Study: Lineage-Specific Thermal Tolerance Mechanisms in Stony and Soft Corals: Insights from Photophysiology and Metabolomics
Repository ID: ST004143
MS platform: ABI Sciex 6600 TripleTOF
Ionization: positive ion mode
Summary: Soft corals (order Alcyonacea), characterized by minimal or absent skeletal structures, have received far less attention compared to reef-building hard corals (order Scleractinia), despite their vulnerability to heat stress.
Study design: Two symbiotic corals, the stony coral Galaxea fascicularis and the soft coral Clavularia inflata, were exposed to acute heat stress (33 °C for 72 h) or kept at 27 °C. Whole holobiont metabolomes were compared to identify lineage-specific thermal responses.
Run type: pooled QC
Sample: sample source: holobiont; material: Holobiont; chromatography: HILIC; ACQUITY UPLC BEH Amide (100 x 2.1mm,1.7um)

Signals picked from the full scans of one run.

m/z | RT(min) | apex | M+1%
953.522 | 1.71 | 2.5e6 | 50
781.594 | 1.71 | 1.4e6 | -
400.172 | 1.71 | 1.3e6 | -
413.155 | 1.71 | 1.3e6 | -
190.097 | 1.71 | 1.1e6 | -
614.254 | 1.71 | 1.1e6 | -
300.326 | 1.72 | 4.8e6 | -
331.263 | 1.72 | 2.9e6 | -
176.058 | 1.72 | 2.6e6 | -
347.335 | 1.72 | 2.5e6 | -
325.237 | 1.72 | 2.2e6 | -
233.190 | 1.72 | 1.2e6 | -
140.082 | 1.72 | 1.1e6 | -
285.242 | 1.73 | 2.2e6 | -
110.097 | 1.73 | 1.7e6 | -
127.058 | 1.73 | 1.0e6 | -
125.071 | 1.75 | 3.9e6 | -
125.107 | 1.75 | 2.6e6 | -
584.355 | 1.75 | 2.1e6 | -
98.097 | 1.75 | 2.0e6 | -
398.164 | 1.75 | 1.3e6 | -
216.077 | 1.75 | 1.2e6 | -
450.379 | 1.76 | 1.2e7 | 28
88.956 | 1.76 | 1.1e7 | -
89.068 | 1.76 | 5.1e6 | -
818.604 | 1.76 | 3.5e6 | -
977.524 | 1.76 | 2.1e6 | 58
336.239 | 1.76 | 1.8e6 | -
212.093 | 1.76 | 1.7e6 | -
804.621 | 1.76 | 1.6e6 | -
955.539 | 1.76 | 1.5e6 | -
608.257 | 1.76 | 1.3e6 | -
787.593 | 1.76 | 1.2e6 | -
363.251 | 1.77 | 3.8e6 | -
790.574 | 1.77 | 1.8e6 | -
797.589 | 1.77 | 1.3e6 | -
154.109 | 1.77 | 1.1e6 | -
403.284 | 1.78 | 4.5e6 | 28
586.225 | 1.78 | 3.8e6 | -
108.081 | 1.78 | 3.3e6 | -
122.097 | 1.78 | 3.1e6 | -
140.107 | 1.78 | 2.8e6 | -
128.107 | 1.78 | 2.2e6 | -
632.439 | 1.78 | 1.9e6 | 86
311.237 | 1.78 | 1.6e6 | -
554.367 | 1.78 | 1.2e6 | -
647.257 | 1.78 | 1.1e6 | -
315.196 | 1.78 | 1.0e6 | -
134.071 | 1.79 | 5.1e6 | -
175.098 | 1.79 | 4.5e6 | -
138.103 | 1.79 | 3.8e6 | -
137.107 | 1.79 | 2.8e6 | -
294.279 | 1.79 | 2.3e6 | -
87.092 | 1.79 | 2.2e6 | -
587.320 | 1.79 | 2.1e6 | -
152.118 | 1.79 | 1.8e6 | -
86.097 | 1.79 | 1.7e6 | -
251.103 | 1.79 | 1.5e6 | -
582.364 | 1.79 | 1.4e6 | -
501.172 | 1.79 | 1.3e6 | -
252.124 | 1.79 | 1.2e6 | -
225.088 | 1.79 | 1.2e6 | -
88.112 | 1.79 | 1.2e6 | -
165.077 | 1.79 | 1.1e6 | -
548.504 | 1.79 | 9.9e5 | -
97.076 | 1.80 | 1.4e7 | -
95.061 | 1.80 | 8.6e6 | -
109.076 | 1.80 | 8.6e6 | -
108.056 | 1.80 | 5.0e6 | -
149.082 | 1.80 | 4.6e6 | -
148.087 | 1.80 | 4.4e6 | -
135.067 | 1.80 | 3.5e6 | -
94.065 | 1.80 | 3.5e6 | -
173.082 | 1.80 | 3.5e6 | -
160.087 | 1.80 | 3.4e6 | -
150.103 | 1.80 | 3.0e6 | -
121.076 | 1.80 | 2.6e6 | -
283.129 | 1.80 | 2.0e6 | -
819.608 | 1.80 | 2.0e6 | -
147.092 | 1.80 | 2.0e6 | -
532.385 | 1.80 | 1.9e6 | -
85.051 | 1.80 | 1.8e6 | -
786.589 | 1.80 | 1.8e6 | -
146.071 | 1.80 | 1.6e6 | -
267.135 | 1.80 | 1.4e6 | -
212.118 | 1.80 | 1.1e6 | -
383.112 | 1.80 | 1.1e6 | -
160.062 | 1.80 | 1.0e6 | -
88.076 | 1.80 | 1.0e6 | -
346.332 | 1.81 | 1.0e7 | -
111.092 | 1.81 | 6.1e6 | -
272.295 | 1.81 | 3.9e6 | -
215.129 | 1.81 | 1.8e6 | -
240.099 | 1.81 | 1.0e6 | -
432.281 | 1.82 | 2.4e6 | -
267.098 | 1.82 | 1.1e6 | -
285.221 | 1.83 | 3.1e6 | -
561.304 | 1.83 | 2.9e6 | -
775.591 | 1.83 | 2.1e6 | -
357.156 | 1.83 | 1.7e6 | -
311.124 | 1.83 | 1.7e6 | -
267.211 | 1.83 | 1.6e6 | -
194.154 | 1.83 | 1.1e6 | -
216.099 | 1.83 | 1.0e6 | -
377.269 | 1.84 | 9.0e6 | 27
89.068 | 1.84 | 4.2e6 | -
556.349 | 1.84 | 2.5e6 | -
776.603 | 1.85 | 3.5e6 | 49
773.575 | 1.85 | 2.8e6 | -
260.113 | 1.85 | 2.4e6 | -
154.061 | 1.85 | 1.5e6 | -
110.060 | 1.85 | 1.4e6 | -
162.066 | 1.85 | 1.1e6 | -
239.129 | 1.85 | 1.1e6 | -
341.134 | 1.87 | 9.1e6 | -
774.587 | 1.87 | 4.9e6 | -
280.263 | 1.87 | 4.2e6 | -
263.237 | 1.87 | 1.8e6 | -
355.114 | 1.87 | 1.7e6 | -
180.113 | 1.87 | 1.4e6 | -
331.284 | 1.88 | 2.8e6 | -
780.634 | 1.88 | 2.6e6 | 46
806.612 | 1.88 | 1.9e6 | -
227.129 | 1.88 | 1.3e6 | -
331.227 | 1.89 | 7.2e6 | 23
772.572 | 1.89 | 5.7e6 | -
282.120 | 1.89 | 5.1e6 | -
515.319 | 1.89 | 5.1e6 | -
161.132 | 1.89 | 2.8e6 | -
529.371 | 1.89 | 2.6e6 | -
166.098 | 1.89 | 2.2e6 | -
187.148 | 1.89 | 2.2e6 | -
407.374 | 1.89 | 2.1e6 | -
537.303 | 1.89 | 1.9e6 | -
183.117 | 1.89 | 1.8e6 | -
117.070 | 1.89 | 1.8e6 | -
845.608 | 1.89 | 1.4e6 | -
216.087 | 1.89 | 1.4e6 | -
112.051 | 1.89 | 1.2e6 | -
121.101 | 1.89 | 1.2e6 | -
453.127 | 1.89 | 1.2e6 | -
163.087 | 1.89 | 1.2e6 | -
239.179 | 1.90 | 1.3e7 | 23
215.179 | 1.90 | 1.3e7 | 17
313.274 | 1.90 | 1.3e7 | 18
371.145 | 1.90 | 1.2e7 | 22
229.195 | 1.90 | 1.0e7 | 21
122.071 | 1.90 | 8.3e6 | -
530.333 | 1.90 | 7.8e6 | 29
810.598 | 1.90 | 6.7e6 | 58
275.201 | 1.90 | 6.6e6 | -
542.333 | 1.90 | 6.5e6 | 29
493.280 | 1.90 | 6.1e6 | 38
549.247 | 1.90 | 5.3e6 | 37
173.133 | 1.90 | 5.1e6 | -
282.279 | 1.90 | 4.3e6 | -
176.093 | 1.90 | 4.0e6 | -
159.117 | 1.90 | 3.3e6 | -
175.148 | 1.90 | 3.3e6 | -
555.328 | 1.90 | 3.1e6 | -
118.065 | 1.90 | 2.6e6 | -
169.101 | 1.90 | 2.5e6 | -
131.086 | 1.90 | 2.4e6 | -
261.221 | 1.90 | 2.4e6 | -
511.290 | 1.90 | 2.3e6 | -
145.101 | 1.90 | 2.3e6 | -
95.086 | 1.90 | 2.3e6 | -
81.070 | 1.90 | 2.2e6 | -
782.571 | 1.90 | 2.2e6 | -
229.159 | 1.90 | 1.8e6 | -
348.311 | 1.90 | 1.8e6 | -
163.148 | 1.90 | 1.7e6 | -
187.112 | 1.90 | 1.7e6 | -
157.101 | 1.90 | 1.7e6 | -
277.228 | 1.90 | 1.7e6 | -
510.363 | 1.90 | 1.7e6 | -
175.112 | 1.90 | 1.6e6 | -
113.082 | 1.90 | 1.4e6 | -
604.479 | 1.90 | 1.4e6 | -
497.225 | 1.90 | 1.3e6 | -
558.229 | 1.90 | 1.3e6 | -
192.124 | 1.90 | 1.3e6 | -
124.087 | 1.91 | 1.4e7 | -
766.619 | 1.91 | 1.3e7 | 47
259.206 | 1.91 | 1.2e7 | 19
535.289 | 1.91 | 1.1e7 | 34
241.195 | 1.91 | 5.6e6 | -
91.054 | 1.91 | 4.5e6 | -
353.270 | 1.91 | 4.4e6 | -
161.082 | 1.91 | 4.3e6 | -
612.445 | 1.91 | 4.2e6 | 39
586.556 | 1.91 | 3.5e6 | -
213.164 | 1.91 | 3.5e6 | -
187.098 | 1.91 | 3.4e6 | -
626.461 | 1.91 | 3.3e6 | 54
614.403 | 1.91 | 2.7e6 | -
178.109 | 1.91 | 2.5e6 | -
136.062 | 1.91 | 2.3e6 | -
544.347 | 1.91 | 2.2e6 | -
119.086 | 1.91 | 2.2e6 | -
188.118 | 1.91 | 2.0e6 | -
578.454 | 1.91 | 2.0e6 | -
197.132 | 1.91 | 1.8e6 | -
680.228 | 1.91 | 1.7e6 | -
159.092 | 1.91 | 1.7e6 | -
551.262 | 1.91 | 1.7e6 | -
207.124 | 1.91 | 1.6e6 | -
191.129 | 1.91 | 1.6e6 | -
164.082 | 1.91 | 1.6e6 | -
133.101 | 1.91 | 1.6e6 | -
265.119 | 1.91 | 1.5e6 | -
238.109 | 1.91 | 1.4e6 | -
253.119 | 1.91 | 1.4e6 | -
185.133 | 1.91 | 1.3e6 | -
111.067 | 1.92 | 6.9e6 | -
730.344 | 1.92 | 4.4e6 | -
244.264 | 1.92 | 3.6e6 | -
105.070 | 1.92 | 3.6e6 | -
769.277 | 1.92 | 3.1e6 | -
188.093 | 1.92 | 2.9e6 | -
174.077 | 1.92 | 2.9e6 | -
151.123 | 1.92 | 2.8e6 | -
587.228 | 1.92 | 2.8e6 | 53
185.082 | 1.92 | 2.5e6 | -
519.182 | 1.92 | 2.5e6 | -
159.067 | 1.92 | 2.3e6 | -
654.454 | 1.92 | 2.1e6 | -
476.307 | 1.92 | 1.9e6 | -
590.463 | 1.92 | 1.6e6 | -
243.136 | 1.92 | 1.5e6 | -
224.093 | 1.92 | 1.5e6 | -
187.073 | 1.92 | 1.5e6 | -
211.098 | 1.92 | 1.5e6 | -
342.138 | 1.92 | 1.4e6 | -
590.551 | 1.92 | 1.4e6 | -
193.108 | 1.92 | 1.3e6 | -
608.258 | 1.92 | 1.2e6 | -
604.567 | 1.93 | 4.5e6 | 55
494.405 | 1.93 | 4.3e6 | -
752.603 | 1.93 | 3.8e6 | 54
150.077 | 1.93 | 3.1e6 | -
347.222 | 1.93 | 2.9e6 | -
230.140 | 1.93 | 2.9e6 | -
673.234 | 1.93 | 2.0e6 | -
189.088 | 1.93 | 1.7e6 | -
204.124 | 1.93 | 1.6e6 | -
99.081 | 1.93 | 1.4e6 | -
217.119 | 1.93 | 1.2e6 | -
674.268 | 1.93 | 1.1e6 | -
177.066 | 1.94 | 8.6e6 | -
339.253 | 1.94 | 6.0e6 | -
321.243 | 1.94 | 4.4e6 | -
229.120 | 1.94 | 2.4e6 | -
201.113 | 1.94 | 2.3e6 | -
758.569 | 1.94 | 2.1e6 | -
277.103 | 1.94 | 1.6e6 | -
765.283 | 1.94 | 1.5e6 | -
266.125 | 1.94 | 1.4e6 | -
175.050 | 1.95 | 6.2e6 | -
190.109 | 1.95 | 2.8e6 | -
184.108 | 1.95 | 2.5e6 | -
760.584 | 1.95 | 2.4e6 | -
289.140 | 1.95 | 1.8e6 | -
587.560 | 1.95 | 1.6e6 | -
783.568 | 1.95 | 1.2e6 | -
177.114 | 1.96 | 3.5e6 | -
162.077 | 1.96 | 3.4e6 | -
214.109 | 1.96 | 3.0e6 | -
138.066 | 1.96 | 1.9e6 | -
200.118 | 1.96 | 1.7e6 | -
571.202 | 1.96 | 1.7e6 | -
281.127 | 1.96 | 1.6e6 | -
941.552 | 1.96 | 1.6e6 | -
216.077 | 1.96 | 1.6e6 | -
216.099 | 1.96 | 1.6e6 | -
635.256 | 1.96 | 1.4e6 | -
662.217 | 1.96 | 1.3e6 | -
512.267 | 1.98 | 5.5e6 | -
993.694 | 1.98 | 4.6e6 | 71
85.089 | 1.98 | 3.6e6 | -
257.128 | 1.98 | 3.2e6 | -
238.033 | 1.98 | 2.8e6 | -
199.098 | 1.98 | 2.7e6 | -
443.166 | 1.98 | 2.6e6 | -
781.486 | 1.98 | 2.4e6 | -
433.108 | 1.98 | 2.4e6 | -
592.224 | 1.98 | 2.2e6 | -
578.175 | 1.98 | 2.0e6 | -
709.339 | 1.98 | 1.9e6 | -
228.124 | 1.98 | 1.8e6 | -
781.594 | 1.98 | 1.6e6 | -
564.159 | 1.98 | 1.5e6 | -
748.572 | 1.98 | 1.4e6 | -
555.238 | 1.98 | 1.4e6 | -
405.213 | 1.98 | 1.1e6 | -
609.250 | 1.99 | 1.3e7 | 26
795.501 | 1.99 | 6.5e6 | 53
324.145 | 1.99 | 2.5e6 | -
119.120 | 1.99 | 2.4e6 | -
102.092 | 1.99 | 2.2e6 | -
833.597 | 1.99 | 2.1e6 | -
177.088 | 1.99 | 1.8e6 | -
295.143 | 1.99 | 1.7e6 | -
190.134 | 1.99 | 1.4e6 | -
173.107 | 1.99 | 1.2e6 | -
906.411 | 2.00 | 4.1e6 | 41
357.130 | 2.00 | 3.9e6 | -
547.235 | 2.00 | 3.0e6 | -
630.181 | 2.00 | 2.8e6 | -
215.104 | 2.00 | 2.3e6 | -
206.091 | 2.00 | 2.3e6 | -
72.081 | 2.00 | 1.7e6 | -
178.134 | 2.00 | 1.7e6 | -
723.419 | 2.00 | 1.7e6 | -
119.060 | 2.00 | 1.6e6 | -
191.104 | 2.00 | 1.6e6 | -
979.678 | 2.00 | 1.6e6 | -
330.336 | 2.00 | 1.6e6 | -
176.035 | 2.00 | 1.4e6 | -
704.226 | 2.00 | 1.4e6 | -
191.154 | 2.00 | 1.4e6 | -
406.136 | 2.00 | 1.3e6 | -
443.123 | 2.00 | 1.2e6 | -
212.118 | 2.00 | 1.2e6 | -
718.242 | 2.00 | 1.1e6 | -
562.431 | 2.01 | 1.0e7 | 34
806.322 | 2.01 | 5.0e6 | -
572.209 | 2.01 | 2.8e6 | -
184.046 | 2.01 | 2.6e6 | -
317.200 | 2.01 | 2.6e6 | -
965.662 | 2.01 | 2.5e6 | -
379.148 | 2.01 | 2.4e6 | -
216.124 | 2.01 | 2.1e6 | -
529.221 | 2.01 | 2.1e6 | -
421.354 | 2.01 | 1.7e6 | -
809.626 | 2.01 | 1.5e6 | -
270.147 | 2.01 | 1.4e6 | -
204.124 | 2.01 | 1.4e6 | -
599.227 | 2.01 | 1.3e6 | -
812.616 | 2.02 | 1.2e7 | 51
745.488 | 2.02 | 3.4e6 | -
323.149 | 2.02 | 2.6e6 | -
292.129 | 2.02 | 2.2e6 | -
403.161 | 2.02 | 2.0e6 | -
127.039 | 2.02 | 1.9e6 | -
520.364 | 2.02 | 1.9e6 | -
333.159 | 2.02 | 1.8e6 | -
160.097 | 2.02 | 1.7e6 | -
660.251 | 2.02 | 1.4e6 | -
140.034 | 2.02 | 1.2e6 | -
421.117 | 2.02 | 1.0e6 | -
168.066 | 2.03 | 1.5e7 | -
767.469 | 2.03 | 9.3e6 | 44
842.589 | 2.03 | 7.7e6 | 58
98.060 | 2.03 | 5.2e6 | -
277.228 | 2.03 | 4.8e6 | -
174.103 | 2.03 | 3.2e6 | -
530.494 | 2.03 | 2.8e6 | -
497.367 | 2.03 | 2.5e6 | -
389.353 | 2.03 | 2.4e6 | -
196.169 | 2.03 | 1.9e6 | -
180.113 | 2.03 | 1.4e6 | -
125.090 | 2.03 | 1.3e6 | -
144.066 | 2.04 | 1.6e7 | -
710.557 | 2.04 | 1.3e7 | 47
96.045 | 2.04 | 1.1e7 | -
398.327 | 2.04 | 8.8e6 | 30
586.371 | 2.04 | 7.0e6 | 36
80.050 | 2.04 | 2.9e6 | -
452.214 | 2.04 | 2.2e6 | -
109.028 | 2.04 | 1.9e6 | -
389.156 | 2.04 | 1.7e6 | -
594.398 | 2.04 | 1.6e6 | -
614.254 | 2.05 | 4.0e6 | -
814.590 | 2.05 | 3.1e6 | -
103.050 | 2.05 | 1.2e6 | -
696.541 | 2.06 | 7.4e6 | 51
487.192 | 2.06 | 2.3e6 | -
351.217 | 2.06 | 1.9e6 | -
97.029 | 2.06 | 1.8e6 | -
516.478 | 2.06 | 1.7e6 | -
568.382 | 2.06 | 1.5e6 | -
556.382 | 2.07 | 1.1e7 | 32
534.400 | 2.07 | 5.4e6 | 30
651.251 | 2.07 | 5.1e6 | 32
344.145 | 2.07 | 3.7e6 | -
534.488 | 2.07 | 2.7e6 | -
81.045 | 2.07 | 2.4e6 | -
520.333 | 2.07 | 1.8e6 | -
86.060 | 2.07 | 1.4e6 | -
152.118 | 2.07 | 1.3e6 | -
139.087 | 2.07 | 1.2e6 | -
112.051 | 2.07 | 1.1e6 | -
972.568 | 2.09 | 3.1e6 | -
438.369 | 2.09 | 1.8e6 | -
860.599 | 2.09 | 1.6e6 | 57
682.527 | 2.09 | 1.6e6 | -
507.356 | 2.09 | 1.5e6 | -
804.618 | 2.09 | 1.5e6 | -
127.073 | 2.09 | 1.4e6 | -
